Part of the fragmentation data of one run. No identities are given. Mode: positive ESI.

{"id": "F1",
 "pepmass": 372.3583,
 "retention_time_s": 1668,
 "peak_list": {"95.0861": 4, "268.2622": 20, "283.2624": 100, "284.2660": 18}}

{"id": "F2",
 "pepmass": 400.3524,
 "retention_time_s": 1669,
 "peak_list": {"163.1207": 5, "164.1200": 5, "184.0730": 16, "257.0161": 6, "270.2751": 6, "283.2618": 43, "284.2733": 7, "285.2717": 6, "296.2886": 8, "304.9480": 5, "309.2795": 40, "310.3087": 100, "311.3153": 23, "312.3194": 6}}

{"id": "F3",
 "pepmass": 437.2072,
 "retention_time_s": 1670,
 "peak_list": {"104.1073": 57, "132.9881": 59, "133.0730": 59, "142.0681": 57, "142.9937": 57, "169.0507": 57, "220.1150": 70, "237.0482": 100, "241.2187": 62, "243.2206": 100, "303.1165": 89, "317.1211": 57, "319.1885": 65, "435.3359": 59}}

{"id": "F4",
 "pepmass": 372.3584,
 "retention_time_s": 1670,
 "peak_list": {"95.0879": 8, "98.0949": 4, "107.0839": 4, "109.1066": 5, "166.1629": 5, "211.2107": 5, "213.2119": 5, "268.2626": 28, "269.2683": 6, "270.2843": 5, "281.0464": 5, "283.2628": 100, "284.2663": 28, "285.2659": 6}}

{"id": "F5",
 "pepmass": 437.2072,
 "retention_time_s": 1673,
 "peak_list": {"133.0753": 42, "149.0887": 42, "157.0800": 46, "171.1094": 44, "195.0903": 46, "198.0841": 42, "204.0577": 46, "216.0985": 42, "241.2197": 46, "242.2202": 100, "271.2707": 48, "331.3033": 62, "337.1462": 72, "349.0901": 44}}

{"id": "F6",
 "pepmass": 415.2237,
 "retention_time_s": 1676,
 "peak_list": {"107.0469": 10, "107.0901": 13, "119.0851": 100, "120.0905": 20, "129.0875": 10, "135.0815": 16, "191.0325": 10, "241.1046": 8, "246.9181": 8, "267.1147": 10, "285.1408": 8, "297.2804": 51, "298.2812": 18, "324.3275": 14}}

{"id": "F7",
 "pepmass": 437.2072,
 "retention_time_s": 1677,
 "peak_list": {"99.0404": 36, "110.0711": 34, "128.9520": 34, "149.0984": 74, "158.0933": 43, "179.1545": 47, "191.1094": 41, "213.0842": 34, "241.2177": 65, "242.2162": 53, "270.2697": 34, "287.1754": 38, "303.1177": 100, "402.1253": 36}}

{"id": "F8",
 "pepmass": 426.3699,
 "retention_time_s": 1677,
 "peak_list": {"97.1022": 11, "109.0995": 10, "113.0592": 9, "135.1201": 12, "144.1034": 32, "181.1558": 8, "203.0195": 8, "255.1536": 13, "286.2328": 10, "309.2801": 100, "310.2853": 17, "311.2081": 10, "311.3157": 15, "367.2809": 8}}

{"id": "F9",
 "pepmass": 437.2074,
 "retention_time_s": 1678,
 "peak_list": {"112.0552": 25, "135.1358": 25, "146.9843": 36, "149.1348": 25, "169.0714": 26, "175.1181": 24, "181.0809": 25, "199.1572": 26, "221.0599": 28, "241.2137": 100, "242.2233": 61, "299.1638": 24, "303.1209": 82, "304.1222": 50}}

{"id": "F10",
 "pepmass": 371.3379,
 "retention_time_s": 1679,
 "peak_list": {"97.0992": 4, "104.0728": 4, "109.1017": 4, "123.0475": 4, "133.0982": 4, "138.1336": 4, "167.0816": 4, "175.0168": 4, "183.0633": 4, "185.9854": 4, "211.2046": 5, "268.2640": 100, "269.2635": 12, "283.2626": 14}}

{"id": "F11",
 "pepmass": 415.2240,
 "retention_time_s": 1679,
 "peak_list": {"105.0697": 10, "107.0853": 21, "119.0853": 100, "133.0661": 8, "135.0799": 20, "136.0804": 9, "149.0572": 8, "223.0626": 8, "258.9224": 8, "267.1229": 11, "297.2773": 50, "298.2802": 15, "354.3397": 8, "360.3717": 8}}

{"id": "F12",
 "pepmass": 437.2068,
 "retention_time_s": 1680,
 "peak_list": {"97.0620": 14, "117.0683": 13, "127.0581": 14, "146.9867": 21, "177.0943": 14, "185.0350": 14, "241.2149": 100, "242.2153": 32, "259.1016": 14, "270.2880": 17, "303.1184": 24, "304.1273": 18, "321.1379": 17, "337.1404": 22}}

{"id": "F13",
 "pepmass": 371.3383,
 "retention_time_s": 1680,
 "peak_list": {"95.0860": 4, "97.1011": 4, "109.1012": 8, "111.1269": 4, "119.0832": 4, "135.1196": 4, "167.1048": 4, "212.2174": 4, "216.9791": 4, "268.2638": 100, "269.2668": 24, "283.1534": 4, "283.2604": 24, "310.2974": 4}}

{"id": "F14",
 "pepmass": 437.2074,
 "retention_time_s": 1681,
 "peak_list": {"110.0732": 16, "116.0723": 16, "138.0098": 16, "156.0849": 21, "177.0876": 19, "203.1074": 16, "207.9498": 20, "225.0417": 16, "237.0438": 26, "241.2162": 100, "242.2204": 31, "243.2207": 29, "303.1208": 19, "337.1440": 28}}

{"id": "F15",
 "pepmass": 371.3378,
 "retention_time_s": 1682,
 "peak_list": {"102.0345": 6, "104.0729": 9, "109.1043": 11, "124.1239": 7, "131.0852": 7, "131.9630": 6, "209.0895": 8, "211.2074": 9, "244.8947": 8, "267.9866": 7, "268.2629": 100, "269.2657": 27, "281.0831": 7, "283.2650": 7}}

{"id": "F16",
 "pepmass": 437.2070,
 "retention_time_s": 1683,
 "peak_list": {"110.0711": 16, "121.1013": 20, "125.0626": 17, "139.1121": 16, "146.9831": 19, "149.0499": 17, "161.1300": 18, "191.1424": 18, "220.1071": 37, "241.2163": 100, "303.1194": 25, "337.1495": 17, "373.1452": 20, "375.2373": 17}}

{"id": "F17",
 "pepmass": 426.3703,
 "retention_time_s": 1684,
 "peak_list": {"95.0866": 17, "109.1003": 17, "121.1028": 13, "125.0928": 12, "135.1197": 21, "137.1324": 11, "144.1030": 32, "163.1488": 9, "184.0703": 9, "265.2530": 16, "285.2442": 11, "309.2781": 100, "310.2821": 12, "367.2760": 10}}

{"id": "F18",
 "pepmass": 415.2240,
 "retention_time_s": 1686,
 "peak_list": {"103.0546": 7, "104.0424": 5, "107.0876": 11, "117.0696": 6, "119.0854": 100, "120.0880": 19, "135.0434": 5, "135.0809": 16, "147.1168": 6, "174.8169": 5, "188.0735": 5, "267.1282": 8, "297.2796": 29, "298.2822": 8}}

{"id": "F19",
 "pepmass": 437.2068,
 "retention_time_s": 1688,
 "peak_list": {"71.9342": 31, "73.0158": 31, "97.9670": 30, "114.1101": 30, "133.0638": 32, "135.1197": 34, "157.0812": 34, "159.0823": 34, "164.9913": 32, "178.1129": 34, "202.9771": 34, "264.2699": 32, "303.1212": 100, "323.9051": 31}}

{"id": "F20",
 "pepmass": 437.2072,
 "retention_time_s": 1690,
 "peak_list": {"104.1053": 37, "120.0774": 37, "135.0018": 46, "149.0970": 48, "170.0630": 52, "229.0800": 43, "235.1620": 48, "237.0507": 67, "240.0807": 43, "246.9681": 43, "259.1001": 52, "303.1214": 100, "304.1189": 59, "379.2881": 43}}

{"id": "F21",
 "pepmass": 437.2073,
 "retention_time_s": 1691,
 "peak_list": {"97.1011": 24, "115.0763": 28, "121.9275": 23, "133.0867": 29, "149.0928": 28, "149.1324": 34, "155.1093": 28, "235.0461": 24, "241.2248": 31, "281.0763": 28, "286.3438": 26, "303.1193": 100, "304.1222": 44, "337.1322": 26}}

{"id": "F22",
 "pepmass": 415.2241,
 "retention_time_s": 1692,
 "peak_list": {"103.0511": 8, "107.0848": 16, "119.0858": 100, "120.0899": 14, "133.0674": 11, "135.0802": 20, "135.1150": 9, "143.0080": 6, "148.0757": 5, "267.1169": 7, "283.2608": 7, "297.2789": 43, "298.2831": 7, "413.5071": 7}}

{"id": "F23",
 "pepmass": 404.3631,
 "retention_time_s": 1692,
 "peak_list": {"102.0883": 6, "119.0855": 12, "131.9721": 3, "135.0041": 4, "135.1150": 4, "184.0708": 5, "185.0836": 3, "202.0010": 3, "270.2798": 100, "271.2809": 15, "272.0046": 4, "297.3338": 3, "324.2986": 3, "343.1941": 3}}

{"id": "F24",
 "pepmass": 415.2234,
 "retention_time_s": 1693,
 "peak_list": {"107.0834": 13, "111.0426": 4, "119.0861": 100, "120.0892": 8, "133.0641": 6, "135.0806": 15, "136.0850": 4, "243.2112": 4, "267.1258": 6, "283.2657": 6, "297.2803": 33, "298.2812": 9, "340.3530": 5, "369.2190": 6}}

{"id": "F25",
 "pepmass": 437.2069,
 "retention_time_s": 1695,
 "peak_list": {"107.0099": 20, "146.9782": 28, "153.0990": 24, "157.0834": 34, "184.8890": 20, "214.0518": 21, "219.0381": 33, "221.0560": 28, "237.0493": 62, "270.2763": 30, "279.0968": 20, "303.1180": 100, "304.1203": 31, "337.1376": 40}}

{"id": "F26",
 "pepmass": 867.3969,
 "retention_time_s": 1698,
 "peak_list": {"226.9485": 4, "239.1083": 3, "303.1212": 4, "392.8899": 4, "437.1871": 5, "453.1670": 100, "454.1712": 25, "455.1640": 12, "456.1740": 5, "457.2014": 4, "458.8456": 4, "470.1272": 4, "598.3257": 4, "745.3450": 3}}

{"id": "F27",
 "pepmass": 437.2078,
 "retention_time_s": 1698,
 "peak_list": {"146.0770": 27, "150.0272": 24, "157.0850": 37, "158.0908": 25, "166.0604": 27, "169.0466": 27, "170.0759": 29, "201.0217": 26, "240.1730": 27, "253.0948": 23, "261.2019": 30, "293.0300": 24, "303.1201": 100, "337.1414": 37}}

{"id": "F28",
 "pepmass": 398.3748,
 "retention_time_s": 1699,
 "peak_list": {"93.0747": 10, "107.0480": 13, "149.0571": 9, "163.1123": 20, "184.0743": 11, "186.0423": 9, "219.1798": 15, "264.2621": 13, "267.1211": 19, "288.1093": 9, "296.2965": 14, "309.2799": 100, "310.2845": 15, "398.3728": 11}}

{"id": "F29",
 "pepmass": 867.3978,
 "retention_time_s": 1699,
 "peak_list": {"183.1091": 2, "245.0533": 3, "437.1970": 6, "438.1880": 4, "452.8434": 3, "453.1657": 100, "454.1726": 25, "455.1720": 13, "456.1724": 5, "514.8534": 2}}

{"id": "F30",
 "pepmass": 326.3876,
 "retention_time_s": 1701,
 "peak_list": {"126.1231": 31, "145.0216": 39, "161.1299": 33, "180.0951": 39, "184.2055": 30, "186.0125": 36, "186.2214": 100, "187.2261": 48, "219.0250": 38, "249.0846": 34, "265.7165": 33, "270.9484": 25}}

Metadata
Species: Homo sapiens
Instrument: maXis
Method: maXis instrument, HPLC
Clinical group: cystic fibrosis
Material: sputum
Data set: CF sputum HPLC CF v non-CF maxis
